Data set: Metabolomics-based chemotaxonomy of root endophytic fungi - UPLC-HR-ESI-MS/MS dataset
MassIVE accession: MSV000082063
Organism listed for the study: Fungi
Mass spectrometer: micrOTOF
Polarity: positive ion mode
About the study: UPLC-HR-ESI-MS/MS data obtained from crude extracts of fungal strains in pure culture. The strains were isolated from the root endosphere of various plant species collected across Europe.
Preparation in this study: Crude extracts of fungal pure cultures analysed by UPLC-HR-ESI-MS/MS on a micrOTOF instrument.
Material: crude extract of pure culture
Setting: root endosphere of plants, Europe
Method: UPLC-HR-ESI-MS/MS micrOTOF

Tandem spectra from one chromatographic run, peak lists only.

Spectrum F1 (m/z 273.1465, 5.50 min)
strong (>30%): 95.074 95.080 95.086 95.092 99.072 121.093 121.100 189.046 197.120 197.129

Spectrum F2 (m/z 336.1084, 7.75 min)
strong (>30%): 102.116 102.123 102.129 102.136 105.070 107.092 107.098 151.106 163.043 235.120

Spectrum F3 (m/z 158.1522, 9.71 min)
strong (>30%): 100.067 100.073 100.079 100.086
medium (5-30%): 100.060 101.079 101.086
weak (<5%): 101.092
